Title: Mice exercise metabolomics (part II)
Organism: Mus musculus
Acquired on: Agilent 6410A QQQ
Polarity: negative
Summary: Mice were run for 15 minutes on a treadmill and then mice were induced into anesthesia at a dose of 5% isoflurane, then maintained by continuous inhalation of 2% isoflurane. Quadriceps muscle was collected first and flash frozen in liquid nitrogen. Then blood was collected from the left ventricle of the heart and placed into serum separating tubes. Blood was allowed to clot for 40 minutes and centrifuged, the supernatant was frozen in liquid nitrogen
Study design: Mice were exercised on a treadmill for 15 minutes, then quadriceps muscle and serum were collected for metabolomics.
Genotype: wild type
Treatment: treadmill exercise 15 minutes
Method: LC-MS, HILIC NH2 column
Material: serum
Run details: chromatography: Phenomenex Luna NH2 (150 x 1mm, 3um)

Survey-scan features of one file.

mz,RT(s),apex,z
458.225,623,3.0e3,1
230.987,623,1.0e3,-
298.989,624,1.4e3,-
88.041,624,1.4e3,-
181.967,625,8.4e2,-
176.046,626,1.6e3,-
413.075,626,1.0e3,-
270.976,627,2.0e3,-
470.949,627,1.3e3,-
130.993,627,9.9e2,-
345.089,627,9.8e2,-
383.115,628,2.4e3,1
377.014,628,1.4e3,-
189.044,628,9.6e2,-
434.972,628,8.5e2,-
474.946,628,8.4e2,-
416.991,629,1.2e3,-
189.047,629,1.0e3,-
193.003,629,9.8e2,-
261.090,630,2.8e3,-
185.995,630,1.0e3,-
136.892,630,9.8e2,-
152.994,630,8.6e2,-
288.986,631,1.2e3,-
248.044,631,1.0e3,-
217.091,631,9.4e2,-
413.080,632,8.5e2,-
205.016,633,1.1e3,-
216.099,634,2.7e3,-
345.090,634,1.1e3,-
181.025,635,2.4e3,-
274.055,636,1.8e3,-
208.072,638,1.1e3,-
268.801,638,1.1e3,-
227.201,638,1.1e3,-
301.088,638,8.6e2,-
208.936,640,2.0e3,-
142.021,640,1.5e3,-
319.060,640,1.4e3,-
280.982,641,8.9e2,-
116.970,642,2.5e3,-
149.046,642,1.4e3,-
246.899,642,1.0e3,-
261.084,643,1.4e3,-
185.023,644,1.8e3,-
160.842,644,1.6e3,-
256.851,644,1.4e3,-
238.885,644,1.2e3,-
152.939,645,1.9e3,-
94.926,646,2.5e3,-
150.887,646,1.7e3,-
232.924,646,1.5e3,-
164.978,646,9.4e2,-
132.920,647,1.1e3,-
250.835,647,9.6e2,-
233.001,647,9.4e2,-
325.023,647,8.5e2,-
176.984,648,2.7e3,-
198.893,648,1.8e3,-
180.930,648,9.9e2,-
188.940,649,1.2e3,-
210.933,649,9.6e2,-
266.804,649,9.3e2,-
92.929,650,3.7e3,-
469.101,650,1.7e3,1
181.016,650,1.4e3,-
286.912,650,1.1e3,-
181.022,651,1.8e3,-
152.884,651,1.8e3,-
258.849,651,1.6e3,-
286.908,651,8.9e2,-
162.840,652,1.3e3,-
200.889,652,1.3e3,-
307.114,652,1.3e3,-
217.085,652,1.2e3,-
195.811,653,2.4e3,-
270.801,653,9.4e2,-
335.077,653,9.3e2,-
255.110,654,1.9e3,-
176.047,654,1.5e3,-
198.966,654,1.0e3,-
248.838,654,8.8e2,-
136.895,655,8.6e2,-
129.092,655,8.1e2,-
122.968,656,1.2e3,-
200.893,657,8.8e2,-
460.927,658,9.1e2,-
400.972,660,3.5e3,-
384.978,660,1.1e3,-
174.065,660,1.0e3,-
362.998,661,2.7e3,1
193.055,661,1.1e3,-
422.956,661,1.0e3,-
386.980,661,9.3e2,-
398.977,662,3.5e3,-
400.974,662,2.8e3,-
647.064,662,2.6e3,-
308.106,662,2.0e3,-
115.076,662,1.3e3,-
263.057,662,1.2e3,-
705.022,662,1.1e3,-
764.978,662,1.1e3,-
545.164,662,8.6e2,-
487.206,663,2.4e3,-
327.022,663,1.9e3,-
897.149,663,1.8e3,-
263.054,663,1.4e3,-
240.038,663,1.3e3,-
517.150,663,1.2e3,-
365.054,663,1.0e3,-
372.101,663,9.3e2,-
880.022,663,8.1e2,-
495.170,664,2.8e3,-
707.018,664,1.5e3,-
955.105,664,9.2e2,-
490.167,664,8.1e2,-
837.193,665,3.4e3,1
269.064,665,3.0e3,-
553.129,665,1.9e3,-
547.124,665,1.7e3,1
420.957,665,1.2e3,-
293.088,665,1.0e3,-
735.292,665,9.2e2,-
1087.281,665,8.4e2,1
969.365,666,3.3e3,1
329.085,666,2.5e3,-
1027.323,666,2.2e3,1
895.150,666,1.5e3,1
163.100,666,1.5e3,-
737.252,666,1.0e3,-
611.087,666,1.0e3,-
489.164,667,2.8e3,-
307.038,667,2.7e3,1
590.107,667,1.7e3,-
127.052,667,1.4e3,-
1085.280,667,1.1e3,-
651.060,667,1.1e3,-
218.054,667,9.6e2,-
605.087,667,9.1e2,-
953.111,667,8.6e2,-
230.054,667,8.5e2,-
248.084,668,2.9e3,-
649.060,668,2.6e3,-
152.083,668,9.0e2,-
208.075,668,8.6e2,-
230.057,668,8.3e2,-
283.265,669,3.1e3,-
155.065,669,1.5e3,-
164.083,669,1.4e3,-
179.058,670,1.4e3,-
131.083,670,1.2e3,-
137.036,670,1.1e3,-
398.975,671,3.9e3,-
402.970,671,1.2e3,-
456.934,672,1.4e3,-
344.013,672,1.1e3,-
422.952,672,8.9e2,-
176.045,673,1.2e3,-
451.090,674,3.1e3,-
458.931,674,2.1e3,-
345.010,674,1.3e3,-
179.055,675,1.9e3,-
181.008,675,1.2e3,-
450.093,675,8.2e2,-
193.059,676,1.1e3,-
249.036,677,2.3e3,-
152.938,677,1.4e3,-
208.073,678,8.6e2,-
198.893,679,1.2e3,-
240.118,679,9.3e2,-
274.056,682,1.4e3,-
181.007,682,1.2e3,-
177.038,682,8.1e2,-
256.852,684,1.0e3,-
469.101,685,2.8e3,-
1040.039,685,9.1e2,-
284.268,688,8.5e2,-
267.109,688,8.3e2,-
152.884,689,1.4e3,-
345.212,691,1.2e3,-
331.107,691,8.4e2,-
92.929,692,3.0e3,-
94.926,693,1.9e3,-
327.020,693,8.4e2,-
199.805,694,2.2e3,-
288.909,694,8.9e2,-
132.922,696,9.4e2,-
162.042,698,9.3e2,-
122.969,698,8.5e2,-
345.088,700,1.3e3,-
1025.296,700,1.0e3,1
747.495,700,9.1e2,-
150.888,701,1.3e3,-
136.892,701,1.0e3,-
208.072,702,9.1e2,-
165.042,705,1.3e3,-
345.092,706,1.4e3,-
193.055,707,1.1e3,-
724.497,710,1.2e3,-
325.017,711,1.3e3,-
134.896,712,3.1e3,-
149.047,712,2.7e3,-
723.495,713,2.1e3,-
136.892,713,1.2e3,-
698.494,714,9.0e2,-
398.128,715,8.5e2,-
195.050,716,3.6e3,-
487.286,716,8.5e2,-
233.925,716,8.4e2,-
697.485,717,2.0e3,-
283.059,717,2.0e3,-
417.072,717,8.6e2,-
331.105,718,9.7e2,-
210.934,719,2.7e3,-
152.940,719,1.2e3,-
194.911,719,1.0e3,-
92.931,720,1.6e3,-
288.065,720,8.4e2,-
165.042,721,1.5e3,-
136.894,721,1.4e3,-
193.058,721,9.5e2,-
136.935,721,8.6e2,-
233.928,721,8.3e2,-
701.509,721,8.3e2,1
699.496,722,2.0e3,-
166.022,722,1.2e3,-
345.088,722,1.1e3,-
344.019,723,9.0e2,-
176.044,724,9.3e2,-
170.836,724,8.1e2,-
209.934,725,8.7e2,-
327.020,725,8.6e2,-
683.480,725,8.5e2,1
683.474,727,1.1e3,-
208.072,727,8.4e2,-
276.053,727,8.1e2,-
307.067,728,1.2e3,-
695.469,730,2.4e3,-
675.495,730,1.1e3,1
152.939,731,1.0e3,-
671.465,734,3.0e3,1
131.082,734,8.6e2,-
670.459,735,2.0e3,-
308.099,737,2.1e3,-
250.042,737,8.1e2,-
116.967,738,1.3e3,-
347.090,738,8.3e2,-
193.053,742,9.7e2,-
347.096,743,1.0e3,-
470.259,743,8.4e2,-
655.444,744,1.8e3,1
263.057,745,1.2e3,-
330.082,745,1.1e3,-
328.064,745,8.3e2,-
326.063,746,2.5e3,-
250.981,746,1.4e3,-
645.449,746,1.2e3,1
176.046,746,1.1e3,-
234.925,747,8.7e2,-
253.006,749,9.1e2,-
162.840,750,2.2e3,-
233.926,750,1.3e3,-
261.058,751,2.7e3,-
154.947,751,2.2e3,-
339.034,751,1.9e3,-
337.079,751,1.7e3,-
173.107,751,8.4e2,-
325.021,752,3.0e3,-
641.428,753,1.2e3,1
176.050,755,8.6e2,-
619.432,757,9.1e2,-
208.072,757,9.0e2,-
136.893,759,1.4e3,-
174.954,759,1.0e3,-
285.103,760,1.3e3,-
341.032,760,1.0e3,-
312.908,760,8.3e2,-
209.936,761,1.1e3,-
326.027,761,8.4e2,-
327.019,762,1.3e3,-
316.063,762,1.1e3,-
193.055,762,1.0e3,-
172.833,763,1.4e3,-
263.055,763,1.2e3,-
317.095,764,8.5e2,-
170.834,766,1.4e3,-
347.092,766,9.5e2,-
234.923,767,1.6e3,-
274.053,768,2.6e3,-
345.091,768,2.0e3,-
193.050,768,9.3e2,-
288.068,769,8.9e2,-
160.843,770,2.8e3,-
330.079,771,1.3e3,-
263.054,771,1.0e3,-
239.116,771,9.3e2,-
288.910,772,2.5e3,-
256.240,773,9.2e2,-
137.037,775,1.3e3,-
195.043,775,9.8e2,-
503.276,775,9.3e2,-
172.831,775,8.6e2,-
489.282,776,9.3e2,-
347.091,776,8.2e2,-
164.836,777,9.1e2,-
329.093,777,8.8e2,-
132.869,778,1.0e3,-
136.936,778,1.0e3,-
258.922,779,1.1e3,-
176.047,779,1.1e3,-
968.014,779,8.8e2,-
333.062,780,1.8e3,-
194.907,780,1.3e3,-
276.050,780,1.0e3,-
806.989,780,9.7e2,-
515.283,780,8.7e2,-
233.925,781,1.4e3,-
256.237,781,1.1e3,-
644.503,781,8.2e2,1
501.263,782,8.7e2,-
199.806,783,2.2e3,-
143.108,783,1.3e3,-
195.812,784,3.5e3,-
250.981,784,1.4e3,-
209.936,784,1.2e3,-
287.911,784,1.0e3,-
967.511,784,8.2e2,-
489.276,784,8.2e2,-
967.522,785,9.3e2,1
347.088,785,9.1e2,-
161.842,785,8.7e2,-
967.002,786,2.3e3,-
347.094,786,9.3e2,-
170.836,787,8.9e2,-
193.056,790,1.1e3,-
115.078,791,1.0e3,-
88.043,792,3.0e3,-
303.025,792,1.9e3,-
191.987,792,1.6e3,-
169.988,793,2.2e3,-
114.021,793,1.9e3,-
211.973,793,1.3e3,-
227.946,793,1.3e3,-
205.963,793,1.1e3,-
71.016,793,1.1e3,-
285.099,793,9.7e2,-
274.056,794,1.2e3,-
143.109,797,1.3e3,-
301.067,799,2.2e3,-
317.040,799,1.5e3,-
241.961,801,2.8e3,-
353.038,802,3.8e3,-
102.058,802,3.6e3,-
221.978,802,1.8e3,-
390.994,803,2.2e3,-
375.019,803,2.2e3,-
337.064,803,2.1e3,-
369.011,804,1.8e3,-
225.988,804,1.8e3,-
243.958,804,1.4e3,-
259.933,804,9.0e2,-
257.934,805,1.6e3,-
256.240,805,9.6e2,-
523.074,806,1.3e3,1
428.028,806,1.2e3,-
487.100,807,1.6e3,-
116.965,807,9.3e2,-
285.104,807,8.9e2,-
288.910,810,1.6e3,-
257.820,810,8.7e2,-
501.265,810,8.5e2,-
250.984,811,1.1e3,-
339.033,812,1.3e3,-
958.975,813,1.6e3,-
255.825,813,9.1e2,-
285.101,813,8.9e2,-
160.062,814,2.1e3,-
720.060,814,1.2e3,-
576.030,814,1.2e3,-
347.092,814,9.4e2,-
578.016,815,1.8e3,1
736.033,815,1.7e3,-
288.072,815,9.0e2,-
276.050,816,9.5e2,-
164.836,816,8.8e2,-
388.134,816,8.7e2,-
635.359,817,8.2e2,-
286.913,818,2.7e3,-
199.806,818,2.2e3,-
470.257,818,1.6e3,-
345.090,818,1.4e3,-
489.277,818,1.0e3,1
513.296,818,9.2e2,1
184.006,818,8.2e2,-
288.912,821,1.3e3,-
250.980,821,1.1e3,-
880.022,821,8.4e2,-
472.250,821,8.4e2,1
235.181,824,8.6e2,-
325.021,825,2.4e3,-
